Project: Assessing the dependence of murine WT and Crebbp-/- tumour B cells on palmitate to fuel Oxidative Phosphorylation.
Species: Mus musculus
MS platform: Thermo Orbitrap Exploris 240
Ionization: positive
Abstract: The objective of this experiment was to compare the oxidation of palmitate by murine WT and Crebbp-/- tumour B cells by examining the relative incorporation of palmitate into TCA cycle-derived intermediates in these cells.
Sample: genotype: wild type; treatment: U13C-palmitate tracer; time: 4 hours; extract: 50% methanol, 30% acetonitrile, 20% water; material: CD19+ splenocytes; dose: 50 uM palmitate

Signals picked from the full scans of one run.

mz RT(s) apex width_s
530.989 588 5.7e4 18
104.105 588 4.9e4 8
275.935 589 2.2e5 104
316.961 589 6.6e4 54
706.369 589 1.8e5 5
605.980 589 1.1e5 19
643.927 589 7.7e4 19
388.197 589 7.5e4 143
416.873 589 5.2e4 47
242.642 590 5.2e5 10
513.020 590 1.1e5 34
725.925 590 6.0e4 21
567.970 590 5.8e4 22
839.881 590 5.0e4 19
741.904 591 1.0e5 15
719.091 591 9.4e4 21
824.097 591 5.3e4 13
529.985 592 4.5e5 22
529.973 592 9.5e4 20
654.061 592 9.4e4 8
570.999 592 6.5e4 26
543.973 592 5.8e4 50
212.110 592 5.3e4 26
212.054 592 5.0e4 10
370.186 593 5.0e4 132
591.946 593 4.9e4 45
744.083 594 7.7e4 11
212.089 595 3.8e5 54
617.948 596 2.9e5 21
212.138 596 6.3e4 18
586.977 596 5.6e4 20
212.100 597 4.1e5 27
618.199 597 1.9e5 28
706.513 597 1.4e5 21
706.656 597 7.6e4 14
147.076 598 2.7e5 7
617.823 598 2.7e5 17
705.796 598 1.1e5 5
194.085 600 8.3e5 10
618.074 600 2.7e5 23
706.226 600 2.2e5 23
559.158 600 7.2e4 36
618.450 601 1.1e5 15
242.158 601 4.8e4 256
95.061 602 9.9e5 27
118.086 602 8.4e5 60
228.196 602 4.4e5 495
136.062 602 4.3e5 36
276.196 602 4.3e5 429
198.120 602 3.2e5 69
88.076 602 2.6e5 411
706.083 602 2.4e5 24
247.094 602 2.2e5 73
226.180 602 8.3e4 167
823.763 602 7.6e4 18
618.575 602 6.1e4 19
823.596 603 9.0e4 21
212.052 603 5.6e4 29
291.082 604 2.4e5 7
265.112 604 2.4e5 20
404.026 604 1.6e5 13
489.998 604 6.4e4 58
823.931 604 6.2e4 24
199.128 605 1.0e5 23
313.064 605 9.5e4 8
134.045 605 5.1e4 7
705.940 606 2.1e5 21
618.324 606 1.6e5 11
706.800 606 6.7e4 12
118.086 607 6.6e5 8
823.429 607 7.0e4 26
212.090 608 3.5e5 18
238.038 608 1.1e5 8
613.160 612 1.6e5 8
617.698 612 1.2e5 4
206.152 612 6.9e4 13
180.102 612 4.8e4 233
185.112 615 8.3e4 23
354.867 616 1.0e5 49
215.094 618 1.6e5 37
100.077 618 1.4e5 5
212.107 620 6.4e4 13
338.342 620 6.3e4 161
262.898 620 6.0e4 23
198.943 620 5.9e4 7
318.893 620 5.0e4 9
430.852 620 4.8e4 14
142.939 621 1.4e5 9
218.975 621 6.7e4 11
452.003 621 6.5e4 10
275.925 621 5.8e4 9
316.952 621 5.6e4 7
452.834 621 5.0e4 17
354.027 622 1.0e5 8
278.910 622 7.5e4 17
262.888 622 6.1e4 7
373.902 623 6.3e4 9
354.857 623 5.3e4 12
206.117 625 8.6e4 67
705.796 625 6.2e4 11
194.085 627 7.3e5 4
212.138 627 5.7e4 24
621.444 629 3.6e5 44
710.651 630 1.8e5 9
410.031 630 1.0e5 101
827.923 631 3.5e5 44
621.695 631 2.0e5 22
621.946 631 7.5e4 34
715.145 631 5.6e4 13
621.319 632 3.9e5 35
710.365 633 3.9e5 40
203.150 633 2.4e5 11
195.968 633 6.1e4 87
466.014 633 5.6e4 16
829.092 633 5.5e4 14
709.935 634 8.2e5 47
828.424 634 3.2e5 45
484.976 634 1.2e5 26
506.958 634 1.1e5 18
445.996 634 6.3e4 100
118.086 634 7.4e5 31
212.090 634 2.8e5 12
710.078 635 8.0e5 44
709.792 635 6.3e5 45
444.032 635 2.6e5 16
502.003 635 2.0e5 27
827.755 635 1.5e5 37
712.222 635 5.3e4 8
621.194 636 3.1e5 36
100.077 636 1.1e5 4
300.892 636 9.8e4 105
95.061 637 9.9e5 14
212.088 637 3.1e5 36
621.570 637 2.7e5 25
171.993 637 1.4e5 7
857.571 637 6.9e4 8
385.197 637 4.7e4 96
828.758 638 1.4e5 16
194.085 639 8.5e5 12
198.622 639 9.7e4 21
486.281 639 7.8e4 97
621.068 640 1.5e5 28
779.702 640 1.3e5 7
210.933 640 1.1e5 9
779.519 641 1.4e5 11
621.820 641 9.2e4 25
710.221 642 6.9e5 39
710.508 642 2.6e5 26
92.071 642 9.1e4 180
194.085 643 7.9e5 6
212.138 643 5.2e4 53
95.061 644 9.0e5 8
828.090 644 4.1e5 49
715.144 645 5.4e4 6
779.610 646 1.9e5 6
164.128 646 1.9e5 11
714.476 646 1.7e5 6
779.975 646 5.7e4 17
715.061 647 1.0e5 8
578.274 647 6.6e4 231
714.727 648 2.4e5 22
779.428 648 1.4e5 21
857.170 648 6.0e4 8
212.089 649 2.8e5 8
714.643 650 2.1e5 19
659.902 650 5.3e4 5
709.648 651 2.8e5 28
214.647 651 4.8e4 7
659.748 651 7.9e4 19
659.979 651 5.7e4 7
779.246 651 4.9e4 10
714.894 652 2.3e5 10
779.701 652 1.9e5 6
857.371 652 7.5e4 20
779.610 653 2.2e5 11
779.793 653 1.2e5 13
857.471 653 7.8e4 9
710.794 654 9.1e4 15
194.085 655 8.1e5 11
714.560 655 1.8e5 15
262.907 655 1.5e5 153
714.977 655 1.4e5 15
779.884 655 9.6e4 10
297.917 656 9.3e4 120
298.187 656 5.5e4 10
218.984 657 3.2e5 183
483.992 657 5.2e4 30
189.160 658 6.2e5 11
354.036 658 1.5e5 149
452.013 658 8.4e4 70
376.849 658 4.8e4 129
779.519 659 1.5e5 16
714.393 659 7.5e4 30
175.133 659 6.0e4 65
779.337 660 1.4e5 11
617.949 660 1.0e5 7
659.825 660 9.8e4 9
329.005 660 9.6e4 418
315.301 660 5.6e4 71
419.316 660 5.2e4 8
715.145 660 5.2e4 4
828.925 661 9.5e4 10
366.211 661 6.2e4 91
369.250 662 6.2e4 12
714.810 664 3.0e5 20
857.270 664 6.6e4 18
256.890 664 6.3e4 98
357.250 665 1.7e5 14
177.958 665 1.2e5 217
179.128 665 9.5e4 13
212.107 665 5.6e4 11
467.978 665 5.1e4 128
212.088 667 2.8e5 16
215.094 667 1.5e5 35
86.060 668 2.2e5 285
212.089 669 2.7e5 35
203.007 671 9.5e4 129
598.069 671 8.7e4 8
212.098 673 7.5e5 5
827.755 673 1.3e5 15
715.228 673 5.5e4 8
382.201 676 1.5e5 113
243.158 676 6.2e4 8
142.948 678 2.3e5 174
133.097 678 2.0e5 14
706.226 678 6.0e4 16
212.099 685 7.2e5 5
104.072 685 8.6e4 5
319.899 687 5.9e4 117
118.086 689 7.3e5 27
715.061 689 5.3e4 10
256.166 689 4.9e4 122
194.085 690 8.0e5 39
220.925 691 1.1e5 147
215.094 693 1.5e5 41
523.998 693 7.9e4 41
714.643 698 8.6e4 11
315.159 699 2.9e5 125
255.098 706 1.3e5 16
389.046 706 5.8e4 106
95.061 708 8.5e5 14
370.001 710 9.4e4 195
212.088 711 2.7e5 21
194.084 713 7.7e5 3
406.203 713 8.1e4 86
246.181 714 8.9e5 11
118.086 716 6.4e5 9
95.061 718 9.1e5 8
194.085 718 7.7e5 13
261.121 718 1.1e5 86
176.924 719 8.2e4 204
391.983 719 4.8e4 230
217.950 721 1.8e5 232
95.061 725 8.9e5 5
118.086 725 6.5e5 9
201.973 725 4.8e4 79
194.085 726 7.7e5 8
198.906 727 9.0e4 96
348.019 727 5.6e4 119
84.081 730 9.0e4 15
359.204 730 5.0e4 14
194.085 731 8.1e5 10
147.113 731 6.6e5 12
130.086 731 1.3e5 14
710.508 732 9.4e4 6
193.095 732 8.9e4 57
169.095 732 4.8e4 14
358.201 733 3.7e5 14
100.078 733 4.9e4 12
446.169 734 8.6e4 25
212.137 734 5.5e4 22
335.158 734 4.7e4 90
827.923 735 1.2e5 7
212.098 736 8.1e5 5
343.165 736 7.4e4 37
421.174 740 7.0e4 40
175.119 741 7.3e5 4
618.074 741 5.4e4 6
194.085 742 7.6e5 9
405.200 743 3.3e5 98
95.061 745 8.7e5 9
176.122 746 9.1e5 4
212.098 746 5.7e5 6
238.643 749 7.8e4 39
621.695 749 7.5e4 10
95.061 751 8.9e5 4
118.086 751 6.5e5 12
621.570 751 1.2e5 5
212.053 751 5.1e4 5
387.211 752 4.3e5 14
175.113 752 3.3e5 11
828.257 752 1.9e5 5
175.149 752 5.5e4 8
161.107 753 3.6e5 8
175.123 753 3.5e5 12
317.060 753 7.4e4 12
368.196 753 6.7e4 14
194.085 754 7.8e5 7
197.101 754 4.4e5 12
423.183 754 3.2e5 267
158.092 754 2.1e5 13
828.758 754 5.0e4 16
176.116 755 7.2e5 14
597.295 755 2.0e5 12
219.083 755 1.4e5 9
215.094 755 1.4e5 5
254.093 755 1.4e5 10
295.078 755 1.3e5 10
157.108 755 8.6e4 14
408.189 755 5.2e4 11
333.025 755 4.8e4 12
116.071 756 1.8e5 18
388.203 756 1.3e5 13
349.231 756 4.7e4 8
194.085 757 8.0e5 7
130.098 757 3.8e5 12
127.098 757 2.0e5 12
175.111 757 7.3e4 10
95.061 758 9.0e5 19
827.756 759 5.5e4 13
114.055 760 6.7e4 19
212.138 760 5.3e4 32
828.926 760 5.1e4 11
123.040 762 1.3e5 237
621.194 762 8.5e4 9
212.089 765 3.1e5 22
213.101 766 1.0e5 8
212.098 769 6.1e5 4
97.991 769 4.3e5 153
161.107 771 3.4e5 15
621.444 772 8.3e4 12
95.061 773 1.0e6 15
194.085 773 9.4e5 21
118.086 773 8.3e5 42
212.089 773 3.7e5 18
161.107 775 3.2e5 21
175.123 775 1.7e5 139
175.133 778 5.1e4 27
709.792 781 1.4e5 5
301.147 785 7.8e4 31
212.138 787 5.4e4 51
828.591 787 4.7e4 13
97.991 788 4.5e5 18
406.202 788 8.5e4 142
212.052 788 6.0e4 38
100.078 788 5.0e4 26
218.984 790 2.4e5 103
250.042 791 5.0e4 121
139.018 792 2.9e5 279
212.099 793 6.7e5 5
161.107 795 3.4e5 7
710.508 795 5.1e4 7
137.984 797 8.6e4 181
95.061 798 8.1e5 5
194.085 798 7.7e5 7
128.082 800 1.1e5 270
827.755 800 4.9e4 9
95.061 801 1.0e6 4
194.085 801 9.1e5 17
118.086 801 7.5e5 12
709.792 801 9.2e4 20
198.124 801 9.1e4 217
291.069 802 1.8e5 185
828.257 802 1.0e5 23
95.061 806 8.9e5 11
454.870 806 5.5e4 82
118.086 809 6.1e5 6
261.121 811 8.7e4 124
239.932 811 6.2e4 205
119.070 812 6.3e4 262
212.099 813 6.1e5 4
621.194 813 7.7e4 10
97.991 815 4.6e5 64
171.959 815 6.4e4 124
175.133 815 4.9e4 45
256.984 815 4.8e4 38
95.061 816 8.1e5 4
212.089 816 3.2e5 72
313.934 822 5.9e4 88
118.086 824 6.2e5 16
407.192 825 5.6e4 40
621.444 825 4.8e4 6
95.061 826 8.7e5 10
406.222 828 5.1e4 20
292.142 829 9.3e4 158
95.061 830 8.9e5 8
212.089 830 3.0e5 72
212.138 830 5.2e4 23
194.085 831 8.6e5 14
828.089 831 7.0e4 13
118.086 831 6.4e5 5
343.165 831 1.2e5 88
346.982 831 5.1e4 106
212.052 831 4.8e4 36
197.017 832 8.8e4 93
291.640 833 3.8e5 269
511.733 833 1.4e5 41
447.161 833 6.7e4 40
195.088 836 7.9e4 315
275.091 839 5.3e4 58
